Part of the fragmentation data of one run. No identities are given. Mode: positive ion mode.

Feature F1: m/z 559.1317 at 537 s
[559.1310, 1.00]
[299.0593, 0.06]
[225.0603, 0.06]
[357.0709, 0.06]
[223.0648, 0.05]
[300.0602, 0.04]
[224.0658, 0.04]
[355.0703, 0.04]
[227.0433, 0.04]
[286.0141, 0.03]
[301.0657, 0.03]
[356.0696, 0.03]

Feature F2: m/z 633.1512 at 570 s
[633.1512, 1.00]
[357.0688, 0.13]
[355.0725, 0.07]
[356.0704, 0.06]
[358.0686, 0.05]
[299.0621, 0.05]
[223.0641, 0.05]
[301.0590, 0.04]
[225.0637, 0.03]
[373.1020, 0.03]
[361.0271, 0.03]
[224.0644, 0.03]
[300.0618, 0.03]
[285.0110, 0.02]
[286.0170, 0.02]
[287.0052, 0.02]
[282.0518, 0.02]
[227.0393, 0.02]

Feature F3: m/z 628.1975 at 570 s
[355.0698, 1.00]
[223.0634, 0.58]
[299.0636, 0.50]
[356.0710, 0.45]
[285.0109, 0.34]
[357.0686, 0.32]
[371.1016, 0.28]
[225.0437, 0.24]
[359.0261, 0.23]
[300.0629, 0.15]
[224.0646, 0.12]
[266.9972, 0.12]
[429.0872, 0.11]
[281.0518, 0.11]
[360.0306, 0.10]
[341.0191, 0.10]
[297.0832, 0.10]
[149.0454, 0.09]

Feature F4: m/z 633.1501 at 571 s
[633.1490, 1.00]
[357.0663, 0.13]
[301.0573, 0.11]
[223.0627, 0.08]
[227.0372, 0.08]
[356.0717, 0.07]
[226.0478, 0.05]

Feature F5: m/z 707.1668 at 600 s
[707.1686, 1.00]
[357.0725, 0.08]
[355.0704, 0.06]
[356.0716, 0.05]
[223.0621, 0.04]
[301.0604, 0.03]
[361.0253, 0.03]
[300.0643, 0.03]
[359.0342, 0.03]
[373.0988, 0.03]
[224.0619, 0.03]
[287.0060, 0.03]
[285.0115, 0.02]
[225.0532, 0.02]
[299.0616, 0.02]
[372.1077, 0.02]
[358.0712, 0.02]
[360.0309, 0.02]

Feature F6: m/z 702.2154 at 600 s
[355.0684, 1.00]
[299.0623, 0.56]
[223.0637, 0.49]
[356.0718, 0.39]
[359.0285, 0.38]
[371.1017, 0.36]
[285.0100, 0.30]
[429.0908, 0.22]
[300.0631, 0.19]
[225.0433, 0.18]
[149.0441, 0.17]
[357.0677, 0.15]
[360.0335, 0.15]
[281.0528, 0.15]
[297.0832, 0.13]
[286.0117, 0.13]
[445.1204, 0.12]
[341.0191, 0.12]

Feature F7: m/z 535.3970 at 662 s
[535.3980, 1.00]
[282.2812, 0.35]
[381.8044, 0.28]
[425.3616, 0.22]
[318.7922, 0.18]
[426.8019, 0.14]
[281.2950, 0.13]
[408.7886, 0.12]
[293.1714, 0.11]
[369.3032, 0.11]
[363.7886, 0.10]
[285.2060, 0.09]
[299.3091, 0.08]
[426.3641, 0.08]
[271.1921, 0.08]
[533.3230, 0.07]
[336.8069, 0.07]
[127.1114, 0.07]

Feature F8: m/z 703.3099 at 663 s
[535.3978, 1.00]
[536.4009, 0.40]
[384.3238, 0.09]
[603.5321, 0.06]
[537.4128, 0.06]
[701.4310, 0.06]
[203.0522, 0.04]

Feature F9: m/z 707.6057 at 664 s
[707.6058, 1.00]
[536.4025, 0.04]
[705.5862, 0.04]
[203.0536, 0.02]
[535.3975, 0.02]
[537.4069, 0.01]
[705.4650, 0.01]

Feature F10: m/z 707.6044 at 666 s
[707.6044, 1.00]
[705.5955, 0.18]
[203.0521, 0.08]
[535.4033, 0.06]

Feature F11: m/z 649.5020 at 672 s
[647.4852, 1.00]
[649.4998, 0.83]
[355.2865, 0.13]
[293.2055, 0.08]
[561.4475, 0.08]
[391.2445, 0.07]
[321.2451, 0.06]
[559.4417, 0.05]
[393.2615, 0.05]
[356.2870, 0.05]
[421.2891, 0.05]
[265.1754, 0.04]
[381.2989, 0.04]

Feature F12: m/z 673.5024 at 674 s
[673.5033, 1.00]
[585.4531, 0.12]
[355.2844, 0.09]
[319.2233, 0.09]
[445.2892, 0.05]
[549.4132, 0.05]
[135.1194, 0.04]
[446.2975, 0.04]
[587.4627, 0.04]
[377.2644, 0.04]
[265.1788, 0.04]
[320.2292, 0.03]
[586.4564, 0.03]
[475.3355, 0.03]
[273.1826, 0.03]

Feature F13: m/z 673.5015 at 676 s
[673.5034, 1.00]
[355.2872, 0.09]
[549.4109, 0.09]
[319.2183, 0.07]
[184.0716, 0.06]
[586.4582, 0.06]

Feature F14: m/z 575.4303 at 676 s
[575.4263, 1.00]
[271.1900, 0.17]
[437.3642, 0.15]
[439.3879, 0.08]
[99.0814, 0.07]
[459.3414, 0.07]
[438.3674, 0.06]
[383.3159, 0.06]
[293.1727, 0.06]
[460.3502, 0.05]
[135.1183, 0.04]
[573.4062, 0.04]

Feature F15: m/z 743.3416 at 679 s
[575.4282, 1.00]
[576.4329, 0.37]
[741.1657, 0.12]
[577.4339, 0.10]
[740.8290, 0.09]
[271.1869, 0.07]
[741.4996, 0.06]
[184.0748, 0.06]
[465.3952, 0.06]
[293.1740, 0.04]
[487.3763, 0.04]

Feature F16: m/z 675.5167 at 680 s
[675.5184, 1.00]
[673.5011, 0.87]
[319.2261, 0.08]
[585.4522, 0.07]
[445.2879, 0.06]
[447.3066, 0.06]
[320.2284, 0.06]
[321.2394, 0.06]
[419.2740, 0.06]
[355.2857, 0.05]
[587.4642, 0.05]

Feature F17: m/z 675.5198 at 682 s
[673.5005, 1.00]
[675.5157, 0.92]
[587.4670, 0.13]
[293.2063, 0.09]
[319.2218, 0.08]
[291.1954, 0.08]
[383.3187, 0.07]
[355.2843, 0.07]
[585.4485, 0.05]
[419.2736, 0.04]

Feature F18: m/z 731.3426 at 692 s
[563.4280, 1.00]
[564.4311, 0.33]
[728.5518, 0.10]
[475.3740, 0.06]
[729.5562, 0.05]
[565.4299, 0.05]

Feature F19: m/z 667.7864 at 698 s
[667.7877, 1.00]
[311.2974, 0.16]
[283.2724, 0.04]
[389.2540, 0.04]

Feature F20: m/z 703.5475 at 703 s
[701.5334, 1.00]
[703.5452, 0.65]
[319.2260, 0.11]
[701.8109, 0.09]
[577.4479, 0.06]
[445.2951, 0.06]
[613.4811, 0.06]
[419.2762, 0.05]
[293.2090, 0.04]
[383.3204, 0.04]

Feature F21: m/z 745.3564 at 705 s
[577.4442, 1.00]
[578.4460, 0.36]
[184.0741, 0.10]
[579.4537, 0.10]
[603.4589, 0.09]
[439.3810, 0.07]
[299.2242, 0.07]
[461.3583, 0.05]
[677.5361, 0.05]

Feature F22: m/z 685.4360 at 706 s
[685.4359, 1.00]

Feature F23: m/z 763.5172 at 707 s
[101.0720, 1.00]

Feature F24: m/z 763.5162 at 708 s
[101.0718, 1.00]
[102.0760, 0.05]

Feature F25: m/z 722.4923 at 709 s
[685.4352, 1.00]
[686.4387, 0.26]
[551.3338, 0.11]
[607.3893, 0.09]
[495.2670, 0.08]
[663.4529, 0.08]

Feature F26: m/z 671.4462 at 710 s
[603.4596, 1.00]
[604.4619, 0.35]
[493.4238, 0.08]
[605.4573, 0.05]
[409.3317, 0.05]
[515.4076, 0.04]

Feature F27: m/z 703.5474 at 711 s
[703.5491, 1.00]
[701.5314, 0.57]
[701.4830, 0.31]
[701.8097, 0.23]
[319.2265, 0.10]
[613.4797, 0.07]
[615.4973, 0.07]
[321.2346, 0.06]
[447.3035, 0.05]
[383.3164, 0.04]
[445.2900, 0.04]
[322.2399, 0.03]
[663.4617, 0.03]
[320.2296, 0.03]
[409.3321, 0.03]
[616.5032, 0.03]
[293.2088, 0.02]

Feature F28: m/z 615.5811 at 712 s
[615.5800, 1.00]
[613.5584, 0.02]

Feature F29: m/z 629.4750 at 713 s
[629.4760, 1.00]
[519.4458, 0.11]
[541.4209, 0.08]
[327.2544, 0.08]
[349.2311, 0.04]
[520.4409, 0.04]
[626.9228, 0.03]

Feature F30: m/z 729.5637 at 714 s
[729.5634, 1.00]
[685.4368, 0.96]
[727.5492, 0.62]
[686.4358, 0.57]
[319.2264, 0.15]
[687.4443, 0.15]
[641.5110, 0.08]
[603.4610, 0.07]
[447.3043, 0.07]
[590.4794, 0.07]
[409.3344, 0.05]
[321.2348, 0.05]
[642.5134, 0.05]
[639.4973, 0.04]

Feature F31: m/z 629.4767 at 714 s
[629.4758, 1.00]
[327.2573, 0.12]
[429.3011, 0.12]
[519.4480, 0.07]
[520.4510, 0.06]
[183.1748, 0.05]
[407.3163, 0.05]
[541.4345, 0.05]
[626.9197, 0.05]
[251.0856, 0.05]
[328.2584, 0.05]
[349.2367, 0.04]
[627.1644, 0.04]

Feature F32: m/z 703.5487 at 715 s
[703.5464, 1.00]
[701.5346, 0.59]
[701.8099, 0.29]
[701.4768, 0.25]
[615.4932, 0.07]
[321.2424, 0.06]
[383.3179, 0.05]
[293.2118, 0.04]
[447.3053, 0.04]
[319.2222, 0.04]
[613.4877, 0.03]
[322.2465, 0.03]
[291.1954, 0.03]
[700.5868, 0.03]

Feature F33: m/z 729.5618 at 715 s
[729.5642, 1.00]
[685.4343, 0.87]
[686.4391, 0.68]
[727.5457, 0.53]
[319.2235, 0.12]
[687.4401, 0.12]
[447.3016, 0.09]
[321.2458, 0.08]
[641.5087, 0.06]
[431.3099, 0.06]
[409.3272, 0.05]
[445.2960, 0.05]
[317.2101, 0.05]
[611.4532, 0.04]
[448.3142, 0.04]
[591.4775, 0.04]
[590.4843, 0.04]
[639.5004, 0.04]

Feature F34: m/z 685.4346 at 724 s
[685.4355, 1.00]
[615.4974, 0.38]
[616.4992, 0.12]
[617.4924, 0.04]
[90.9763, 0.03]

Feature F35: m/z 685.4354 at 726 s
[685.4355, 1.00]
[615.4965, 0.54]
[616.4953, 0.21]
[617.4992, 0.09]
[617.4669, 0.08]
[682.5147, 0.03]

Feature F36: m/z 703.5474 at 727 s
[703.5475, 1.00]
[293.2085, 0.15]
[701.5375, 0.14]
[321.2383, 0.07]
[447.3010, 0.06]
[587.4617, 0.06]
[411.3456, 0.05]
[448.3173, 0.05]
[383.3144, 0.04]
[475.3418, 0.04]
[701.4807, 0.03]

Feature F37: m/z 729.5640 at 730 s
[729.5657, 1.00]
[685.4331, 0.39]
[686.4432, 0.24]
[727.5489, 0.10]
[321.2411, 0.08]
[293.2089, 0.08]
[641.5154, 0.07]
[447.3033, 0.06]
[591.4541, 0.06]
[727.4766, 0.04]
[706.1417, 0.04]
[613.4843, 0.03]
[687.4469, 0.03]
[121.0970, 0.03]

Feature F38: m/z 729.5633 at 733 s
[729.5622, 1.00]
[685.4376, 0.30]
[686.4385, 0.22]
[727.5513, 0.15]
[447.3105, 0.08]
[321.2468, 0.07]
[687.4433, 0.07]
[641.5120, 0.06]
[409.3386, 0.05]
[613.4788, 0.04]
[431.3125, 0.04]
[319.2242, 0.03]

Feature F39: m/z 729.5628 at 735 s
[729.5633, 1.00]
[685.4343, 0.28]
[686.4360, 0.19]
[321.2427, 0.08]
[641.5209, 0.06]
[687.4389, 0.06]
[447.3126, 0.05]
[613.4827, 0.05]
[643.5234, 0.04]
[727.5450, 0.03]
[319.2239, 0.03]
[295.2277, 0.03]
[409.3293, 0.03]
[473.3204, 0.03]
[474.3288, 0.03]
[727.6433, 0.02]
[323.2504, 0.02]

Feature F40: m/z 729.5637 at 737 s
[729.5618, 1.00]
[685.4338, 0.29]
[686.4389, 0.16]
[321.2405, 0.14]
[319.2244, 0.12]
[641.5062, 0.08]
[447.3045, 0.07]
[409.3323, 0.06]
[642.5196, 0.04]
[727.5344, 0.04]
[615.4904, 0.04]
[449.3244, 0.04]
[643.5264, 0.03]
[473.3247, 0.03]
[663.5209, 0.03]
[687.4333, 0.03]

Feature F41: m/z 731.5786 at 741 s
[729.5641, 1.00]
[731.5773, 0.81]
[321.2411, 0.14]
[319.2257, 0.10]
[411.3431, 0.07]
[641.5115, 0.07]
[409.3305, 0.06]
[605.4758, 0.06]
[449.3280, 0.05]
[473.3225, 0.04]
[323.2536, 0.04]

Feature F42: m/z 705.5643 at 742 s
[705.5617, 1.00]
[703.5474, 0.24]
[617.5111, 0.08]
[383.3188, 0.07]
[449.3237, 0.07]
[323.2559, 0.04]
[384.3214, 0.03]
[293.2077, 0.03]

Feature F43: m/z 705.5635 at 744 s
[705.5620, 1.00]
[703.5464, 0.33]
[449.3174, 0.08]
[323.2579, 0.05]
[324.2631, 0.05]

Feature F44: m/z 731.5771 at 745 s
[731.5825, 1.00]
[729.5645, 0.42]
[321.2420, 0.09]
[643.5304, 0.07]
[409.3372, 0.05]
[323.2543, 0.04]
[411.3430, 0.04]
[319.2173, 0.04]
[293.2089, 0.04]
[473.3218, 0.04]
[605.4722, 0.03]
[181.0840, 0.03]
[475.3387, 0.03]
[641.5244, 0.03]

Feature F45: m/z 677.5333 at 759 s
[677.5336, 1.00]
[523.4727, 0.16]
[675.5180, 0.11]
[449.3224, 0.08]
[545.4536, 0.07]
[421.2843, 0.07]
[524.4754, 0.07]
[327.2518, 0.06]
[137.1336, 0.04]
[155.0694, 0.04]
[397.2964, 0.04]

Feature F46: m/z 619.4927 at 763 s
[619.4898, 1.00]
[540.0048, 0.34]
[617.5116, 0.31]
[475.9983, 0.15]
[477.9893, 0.11]
[369.3058, 0.10]
[558.0155, 0.09]
[509.4558, 0.09]
[355.2930, 0.08]
[455.9864, 0.08]
[393.9648, 0.08]

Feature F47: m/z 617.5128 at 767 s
[617.5150, 1.00]
[540.0093, 0.37]
[615.5848, 0.30]
[477.9905, 0.22]
[558.0228, 0.21]
[351.9666, 0.15]

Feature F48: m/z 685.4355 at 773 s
[685.4376, 1.00]
[619.4907, 0.25]
[617.5093, 0.08]
[620.4872, 0.08]
[509.4708, 0.05]

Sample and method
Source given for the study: food metagenome
MS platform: maXis
Preparation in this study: Standard ethanol extraction of food; C18 reversed-phase UHPLC; Bruker maXis Impact qTOF, positive polarity LC-MS/MS.
Extract: ethanol
Method: C18 UHPLC, positive mode, maXis Impact
Dataset: GFOP - Food - plate25 complex mixed
MassIVE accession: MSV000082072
